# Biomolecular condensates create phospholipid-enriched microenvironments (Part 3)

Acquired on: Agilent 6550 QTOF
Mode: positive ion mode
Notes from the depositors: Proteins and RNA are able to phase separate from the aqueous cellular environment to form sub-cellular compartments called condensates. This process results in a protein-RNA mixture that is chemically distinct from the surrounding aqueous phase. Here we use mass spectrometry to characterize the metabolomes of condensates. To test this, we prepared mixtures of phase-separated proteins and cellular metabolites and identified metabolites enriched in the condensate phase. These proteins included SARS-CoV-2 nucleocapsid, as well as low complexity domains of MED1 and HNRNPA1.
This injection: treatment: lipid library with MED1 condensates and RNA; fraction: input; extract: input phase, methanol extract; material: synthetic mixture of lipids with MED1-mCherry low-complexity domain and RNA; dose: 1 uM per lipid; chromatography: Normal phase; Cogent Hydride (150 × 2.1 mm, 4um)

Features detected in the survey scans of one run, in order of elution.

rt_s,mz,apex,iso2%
98,141.090,1.3e4,-
98,354.285,1.3e4,-
98,342.226,1.3e4,-
98,153.090,1.3e4,-
98,253.179,1.3e4,-
98,280.190,1.2e4,-
98,243.159,1.2e4,-
98,115.074,1.2e4,-
98,246.170,1.2e4,-
98,251.198,1.2e4,-
98,271.225,1.2e4,-
98,197.116,1.2e4,-
98,238.179,1.2e4,-
98,179.142,1.1e4,-
98,179.106,1.1e4,-
98,155.105,1.1e4,-
98,314.269,1.1e4,-
98,230.174,1.1e4,-
98,269.138,1.1e4,-
98,165.090,1.1e4,-
98,235.168,1.1e4,-
98,111.044,1.0e4,-
98,270.208,1.0e4,-
98,139.110,1.0e4,-
98,215.127,1.0e4,-
98,203.105,1.0e4,-
98,332.203,1.0e4,-
98,163.074,1.0e4,-
98,99.043,1.0e4,-
98,265.180,9.9e3,-
98,239.126,9.9e3,-
98,288.181,9.8e3,-
98,259.157,9.6e3,-
98,207.137,9.5e3,-
98,275.164,9.4e3,-
98,219.173,9.3e3,-
98,305.268,9.3e3,-
98,268.192,9.2e3,-
98,221.151,9.2e3,-
98,281.176,9.1e3,-
98,346.264,9.0e3,-
98,195.101,9.0e3,-
98,213.112,8.9e3,-
98,278.177,8.9e3,-
98,238.219,8.8e3,-
98,300.255,8.3e3,-
99,343.188,3.6e4,-
99,608.473,3.3e4,-
99,410.347,2.3e4,-
99,384.310,2.2e4,-
99,179.054,2.2e4,-
99,436.363,2.1e4,-
99,307.201,2.1e4,-
99,239.161,2.0e4,-
99,283.225,1.9e4,-
99,183.101,1.9e4,-
99,309.207,1.9e4,-
99,256.190,1.7e4,-
99,121.100,1.6e4,-
99,346.009,1.6e4,-
99,236.128,1.6e4,-
99,286.242,1.5e4,-
99,292.225,1.4e4,-
99,307.298,1.4e4,-
99,264.195,1.4e4,-
99,299.219,1.4e4,-
99,167.106,1.3e4,-
99,227.128,1.3e4,-
99,183.137,1.2e4,-
99,283.263,1.2e4,-
99,210.185,1.2e4,-
99,196.169,1.2e4,-
99,285.240,1.1e4,-
99,302.196,1.1e4,-
99,165.053,1.1e4,-
99,193.122,1.1e4,-
99,364.284,1.1e4,-
99,341.303,1.0e4,-
99,269.174,1.0e4,-
99,168.102,9.7e3,-
99,241.143,9.4e3,-
99,298.201,9.3e3,-
99,254.140,8.9e3,-
99,253.143,8.9e3,-
99,223.132,8.7e3,-
99,283.156,8.6e3,-
99,191.106,8.5e3,-
99,155.070,8.0e3,-
99,384.346,7.3e3,-
100,714.572,3.7e4,-
100,317.056,2.4e4,-
100,383.983,1.6e4,-
100,313.161,1.5e4,-
100,276.192,1.2e4,-
100,423.355,1.2e4,-
100,327.253,1.0e4,-
100,267.123,8.2e3,-
101,258.206,3.2e4,-
101,278.210,1.2e4,-
101,409.340,1.1e4,-
